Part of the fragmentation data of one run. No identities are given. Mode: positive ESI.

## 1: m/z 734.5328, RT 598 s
strong (>30%): 734.5329
medium (5-30%): 731.5034
weak (<5%): 697.4764 732.5143 454.2970 452.2780 675.4929 698.4851 659.5026 80.9480 453.2778 455.2997 730.5084 699.4734 669.4150 660.4991 731.4252 676.4869

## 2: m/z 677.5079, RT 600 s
strong (>30%): 677.5073
medium (5-30%): 435.2839 590.4771
weak (<5%): 436.2872 591.4714 659.4954 675.4940 128.0329 348.2523 417.2710 645.4426 572.4728 660.5103 592.4868 615.4978 544.4724 140.0675 254.8244

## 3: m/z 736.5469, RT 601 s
strong (>30%): 734.5319 736.5474
medium (5-30%): 718.5440 436.2814 719.5428 733.5122 699.4905 697.4803
weak (<5%): 419.2518 437.2883 698.4766

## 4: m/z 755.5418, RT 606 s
strong (>30%): 755.5425
medium (5-30%): 697.4805
weak (<5%): 699.4910 698.4745 269.2487 419.2484 723.4907 80.9513 700.4942 752.5161 89.0618 753.5927 307.2664 753.5178 701.5035 270.2547 627.4262 724.4847

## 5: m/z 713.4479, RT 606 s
strong (>30%): 713.4432
medium (5-30%): 711.5039 710.5345
weak (<5%): 309.2594 269.2498 357.2854 337.2513 497.2743 285.0025 355.2613 339.1664 576.4989 578.5099

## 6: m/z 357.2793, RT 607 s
strong (>30%): 357.2786 215.1844 261.1854 149.1340 91.0564 201.1641 161.1327 135.1172 355.2851 119.0875 187.1511
medium (5-30%): 93.0714 147.1200 275.2066 189.1291

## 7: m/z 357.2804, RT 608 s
strong (>30%): 133.1008 357.2768 147.1175 175.1504 161.1330 355.2559 93.0700 261.1851 189.1594 184.8893 201.1644 135.1176 249.1126 95.0854 159.1194

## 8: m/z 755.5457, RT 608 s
strong (>30%): 755.5427
medium (5-30%): 699.4904 697.4778 698.4800 723.4901
weak (<5%): 269.2494 700.4907 419.2542 270.2531 474.3412 80.9500 753.5499 420.2599 717.4969 724.4937 718.4937

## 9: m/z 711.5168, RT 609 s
strong (>30%): 711.5178
weak (<5%): 269.2478 708.1714 355.2641 277.2126 454.2938 709.1581 414.3055 184.8885

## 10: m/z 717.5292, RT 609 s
strong (>30%): 717.5274 714.4478
medium (5-30%): 715.4544 714.5379
weak (<5%): 713.4477 714.3860 355.0692 713.5317 216.9203 578.5144 226.9525 371.0952 237.0794

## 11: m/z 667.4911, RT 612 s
strong (>30%): 667.4914
weak (<5%): 664.6013 665.6083 269.2488 665.4692 90.9783 555.3610 158.0837

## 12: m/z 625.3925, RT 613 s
strong (>30%): 622.0289 625.3916
medium (5-30%): 623.0309 540.0068
weak (<5%): 477.9906 558.0178 541.0072 393.9686 475.9961 455.9863 413.9780

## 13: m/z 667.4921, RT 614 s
strong (>30%): 667.4919
medium (5-30%): 664.6063
weak (<5%): 665.6067 606.5065 269.2458 233.1927 277.2203 664.4641 229.1670 294.2772 607.5151 414.3058 95.0885 283.2704

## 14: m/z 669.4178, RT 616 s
strong (>30%): 669.4184 667.4906
weak (<5%): 629.3766 666.6221 630.3713 269.2452 339.2526 667.6596 419.2530

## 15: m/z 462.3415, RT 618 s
strong (>30%): 462.3401
weak (<5%): 181.0217 460.3293

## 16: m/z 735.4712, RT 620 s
strong (>30%): 699.4934 700.4973
medium (5-30%): 677.5113 80.9492 419.2518 701.4977 678.5106 454.2985 732.5411 417.2396
weak (<5%): 735.4706 420.2619 679.5244 82.9482 733.5388 395.2614

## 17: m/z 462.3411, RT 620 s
strong (>30%): 462.3419
medium (5-30%): 299.0589

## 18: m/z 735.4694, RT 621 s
strong (>30%): 699.4946 700.4963
medium (5-30%): 677.5118 80.9482 701.5015 419.2542 417.2404 732.5434 735.4623 678.5068
weak (<5%): 732.4542 82.9458 454.2958 702.5132

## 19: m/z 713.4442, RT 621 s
strong (>30%): 713.4431
weak (<5%): 414.3063 711.4726 711.5453 337.1640 339.1651 419.2605 675.4927 211.1559 710.5248 674.4891 711.1539 339.2728 304.1901 306.2027 442.3397 657.5024 415.3052

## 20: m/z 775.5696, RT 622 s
strong (>30%): 775.5693
weak (<5%): 772.5704 773.0341 355.0698 283.2620 714.5042 773.5602 773.6014 284.2629 285.2724 299.0593 429.0931 359.0303

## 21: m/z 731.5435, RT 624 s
strong (>30%): 731.5437
medium (5-30%): 699.4947
weak (<5%): 419.2546 677.5120 420.2547 700.4961 675.5016 729.4211 502.2542 729.5532 80.9506 283.2665

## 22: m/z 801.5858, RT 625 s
strong (>30%): 801.5849
weak (<5%): 419.2555 310.2813 675.4926 683.4577 216.9218 309.2849 733.4559 420.2633

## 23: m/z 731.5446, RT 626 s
strong (>30%): 731.5426
medium (5-30%): 699.4933 673.4790 419.2524 700.4974
weak (<5%): 675.4865 701.5200 729.4060 674.4885 355.2744 677.5064 728.5527 729.5616 309.2769 669.4185 606.5071

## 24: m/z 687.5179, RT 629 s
strong (>30%): 687.5179
weak (<5%): 685.4300 685.3960 685.5627 684.5231 606.5057 671.4553 575.4001

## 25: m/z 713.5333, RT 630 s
strong (>30%): 713.5331
weak (<5%): 674.4842 673.4772 675.4924 652.4984 711.4524

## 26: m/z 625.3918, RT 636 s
strong (>30%): 622.0283 625.3920
medium (5-30%): 623.0306 540.0056 477.9894
weak (<5%): 475.9968 558.0168 541.0084 393.9674

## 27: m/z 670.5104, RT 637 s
strong (>30%): 670.5099
weak (<5%): 667.7930 216.9263 667.4495 668.1254 631.4713 668.4102

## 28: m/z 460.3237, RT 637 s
strong (>30%): 460.3246
medium (5-30%): 194.0273 195.0336
weak (<5%): 457.3124 158.9682

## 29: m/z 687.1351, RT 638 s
strong (>30%): 687.1351
medium (5-30%): 685.4327
weak (<5%): 438.2870 626.4882 218.9203

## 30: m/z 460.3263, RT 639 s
strong (>30%): 460.3255
medium (5-30%): 194.0287 195.0345
weak (<5%): 90.9790 458.3526

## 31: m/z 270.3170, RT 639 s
strong (>30%): 270.3167 186.2228

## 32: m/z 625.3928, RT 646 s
strong (>30%): 622.0289 625.3917
medium (5-30%): 623.0316 540.0076 477.9904
weak (<5%): 475.9935 558.0201 393.9722 541.0131 415.9712

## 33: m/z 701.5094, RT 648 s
strong (>30%): 701.5086
medium (5-30%): 419.2534 420.2582
weak (<5%): 355.0744 699.4819 327.2250 285.0171 417.2419 223.0653 380.7477 418.2432 421.2551 341.0256 409.2659 356.0758

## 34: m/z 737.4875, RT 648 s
strong (>30%): 701.5089 675.4944 702.5128
medium (5-30%): 679.5282 419.2547 676.4915 703.5141 737.4801 680.5318 80.9493 677.5028 734.4547 669.4199 82.9464
weak (<5%): 653.5107 735.4492 420.2610 735.5810

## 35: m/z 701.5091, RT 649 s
strong (>30%): 701.5095
medium (5-30%): 419.2531 420.2578
weak (<5%): 438.2858 355.0690 327.2244 299.0616 165.0940 421.2551 409.2751 525.3447 429.0848

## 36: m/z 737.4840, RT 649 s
strong (>30%): 701.5085 702.5151 675.4956
medium (5-30%): 676.4947 679.5247 419.2554 680.5283 80.9493 420.2558 703.5121 677.5062 735.4482 737.4923
weak (<5%): 653.5144 681.5441 187.0422 82.9483 734.4553

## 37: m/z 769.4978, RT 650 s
strong (>30%): 701.5093 702.5132
medium (5-30%): 703.5187 419.2519 769.4983
weak (<5%): 431.2180 733.4526 766.6014 653.5204 706.4808 420.2589 704.5290 735.4404 736.4285 676.4909

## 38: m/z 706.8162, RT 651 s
strong (>30%): 706.8156
medium (5-30%): 703.5184 675.4943 551.3276 607.3905 663.4482 552.3429 653.5024 676.5070 704.5197 495.2688 608.3890 355.0772 133.0867
weak (<5%): 496.8358 421.2554 664.4578

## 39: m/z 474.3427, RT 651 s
strong (>30%): 474.3404
medium (5-30%): 208.0441 209.0547 471.3247

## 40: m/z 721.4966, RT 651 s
strong (>30%): 685.4359
medium (5-30%): 675.4937 686.4398
weak (<5%): 676.5004 663.4543 551.3319 419.2557 685.3362

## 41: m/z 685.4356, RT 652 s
strong (>30%): 685.4351
weak (<5%): 685.5334

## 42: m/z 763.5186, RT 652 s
strong (>30%): 101.0720 701.5073 702.5142
medium (5-30%): 760.5771 761.5884 703.5168 419.2531 760.4716 679.5289 761.4634 102.0758
weak (<5%): 727.5231 759.5781 420.2561 706.4831 680.5235 702.4390 707.1587

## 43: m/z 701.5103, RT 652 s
strong (>30%): 701.5090 419.2552
medium (5-30%): 355.0734 438.2878
weak (<5%): 359.0318 525.3494 420.2634 438.7862 117.0934 496.3333 380.7521 225.0540 409.2721 327.2398 525.8514 360.0350

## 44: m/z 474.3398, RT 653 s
strong (>30%): 474.3401
medium (5-30%): 208.0431 209.0503
weak (<5%): 471.3384 210.0558 210.0385 472.3301

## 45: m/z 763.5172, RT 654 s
strong (>30%): 101.0720 701.5079 702.5099
medium (5-30%): 760.5801 419.2514 761.5818 760.4789 102.0756 761.4700 679.5382 703.5118 706.4822
weak (<5%): 759.5785 680.5298 706.8127 706.1496 103.9535 759.4975

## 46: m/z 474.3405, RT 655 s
strong (>30%): 474.3406
medium (5-30%): 208.0441 209.0504
weak (<5%): 210.0504

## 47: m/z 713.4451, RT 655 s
strong (>30%): 713.4446
weak (<5%): 311.2953 675.4897 653.5184 312.2942 301.2107 676.5038

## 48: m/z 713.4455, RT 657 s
strong (>30%): 713.4443
weak (<5%): 460.2809 311.2975 216.9218 226.9491 710.4700

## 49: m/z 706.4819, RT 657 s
strong (>30%): 706.4836 419.2542
medium (5-30%): 420.2592 703.5056 703.5400 625.3978 607.3950
weak (<5%): 704.5156 357.0668 495.2700 664.4639 329.2337 589.5353

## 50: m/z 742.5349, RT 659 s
strong (>30%): 742.5347
medium (5-30%): 460.2807 461.2833
weak (<5%): 701.5085 419.2543 704.5320 462.2924

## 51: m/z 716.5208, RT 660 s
strong (>30%): 716.5206 713.4429
medium (5-30%): 460.2805 714.4471 461.2846

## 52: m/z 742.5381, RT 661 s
strong (>30%): 742.5342
medium (5-30%): 701.5085 460.2803
weak (<5%): 702.5107 461.2864 615.4886 703.5286 216.9181 686.5087 555.4370

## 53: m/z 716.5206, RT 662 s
strong (>30%): 716.5206 713.4436
medium (5-30%): 714.4465 460.2825 461.2829

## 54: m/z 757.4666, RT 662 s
strong (>30%): 757.4698
medium (5-30%): 701.5079 702.5129
weak (<5%): 641.5048 686.4785 419.2507 226.9495 671.3984 555.4377

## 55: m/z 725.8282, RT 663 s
strong (>30%): 725.8304 685.4394
medium (5-30%): 686.4337
weak (<5%): 723.5561 287.1987 80.9498 641.5104 687.4353 669.4268 555.4352 723.6022

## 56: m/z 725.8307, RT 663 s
strong (>30%): 725.8315 685.4395
medium (5-30%): 686.4464
weak (<5%): 723.5529 555.4331 226.9532 287.2007 687.4380

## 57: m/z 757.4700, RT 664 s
strong (>30%): 757.4731
medium (5-30%): 701.5117 702.5049
weak (<5%): 216.9206 641.5088 689.5198 703.5151

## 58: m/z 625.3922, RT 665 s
strong (>30%): 625.3919 622.0295
medium (5-30%): 623.0305 540.0092 477.9917
weak (<5%): 393.9712 475.9955 287.1938 541.0051 558.0204 331.9552 455.9848

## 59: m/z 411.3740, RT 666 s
strong (>30%): 411.3727
medium (5-30%): 187.1203 173.1081
weak (<5%): 174.1176

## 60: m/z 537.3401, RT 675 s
strong (>30%): 537.3396
medium (5-30%): 282.2795 283.2846 299.3069
weak (<5%): 281.2967 284.2921 199.1026 90.9773 300.3120 184.1091 171.0655

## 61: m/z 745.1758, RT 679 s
strong (>30%): 745.1804
weak (<5%): 226.9522 301.2053 505.3425 683.4998 669.4056

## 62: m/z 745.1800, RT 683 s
strong (>30%): 745.1750 703.5243
medium (5-30%): 704.5318 419.2580
weak (<5%): 609.4882 742.4942 743.5505 467.3052 496.3300

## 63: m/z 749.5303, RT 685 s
strong (>30%): 703.5261 704.5270
medium (5-30%): 419.2541 705.5356 745.8569
weak (<5%): 669.4188 706.5312 703.4241 746.5090 277.2143 745.5118 746.1760

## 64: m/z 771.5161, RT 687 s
strong (>30%): 703.5296 704.5295
medium (5-30%): 419.2519 705.5356 771.5092 745.1725
weak (<5%): 745.5036 744.8397 420.2632 703.4051 745.8482

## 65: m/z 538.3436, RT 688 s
strong (>30%): 538.3434 282.2814
medium (5-30%): 299.3073 283.2839 281.2956
weak (<5%): 300.3093 142.0617 256.2599 254.2508

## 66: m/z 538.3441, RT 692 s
strong (>30%): 538.3441 282.2803
medium (5-30%): 281.2968 299.3070 283.2806
weak (<5%): 199.0959 300.3077 127.0371

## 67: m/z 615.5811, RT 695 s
strong (>30%): 615.5799
medium (5-30%): 158.9618

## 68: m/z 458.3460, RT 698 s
strong (>30%): 458.3464
weak (<5%): 123.1063 443.3191 303.1669

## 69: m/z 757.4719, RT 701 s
strong (>30%): 757.4694
weak (<5%): 216.9223 80.9484 438.7948 438.2884 409.2613 618.5247

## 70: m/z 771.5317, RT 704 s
strong (>30%): 771.5329
medium (5-30%): 768.2781 625.3888 226.9506 736.5195 769.0215 277.2191

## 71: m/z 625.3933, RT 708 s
strong (>30%): 625.3934 622.0297
medium (5-30%): 623.0349 540.0090
weak (<5%): 558.0168 477.9937 541.0070 393.9669 475.9982 455.9928 331.9550 621.9497 415.9791 413.9729

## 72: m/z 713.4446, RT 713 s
strong (>30%): 713.4463
weak (<5%): 713.3232

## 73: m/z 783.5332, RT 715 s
strong (>30%): 783.5370
medium (5-30%): 713.4581 226.9528 781.1818 781.9390

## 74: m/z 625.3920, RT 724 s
strong (>30%): 622.0289 625.3920
medium (5-30%): 623.0319 540.0078 477.9920
weak (<5%): 475.9952 558.0211 393.9686 455.9854 541.0128

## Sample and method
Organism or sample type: Homo sapiens
Mass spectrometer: maXis
Preparation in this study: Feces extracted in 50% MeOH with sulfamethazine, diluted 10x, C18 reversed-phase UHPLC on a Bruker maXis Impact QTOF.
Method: C18 RP-UHPLC, Bruker maXis Impact
Material: feces
Treatment: with buffer
Extract: 50% methanol
Clinical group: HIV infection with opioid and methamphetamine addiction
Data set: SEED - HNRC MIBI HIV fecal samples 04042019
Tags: CMI, SEED, HIV, fecal, Human
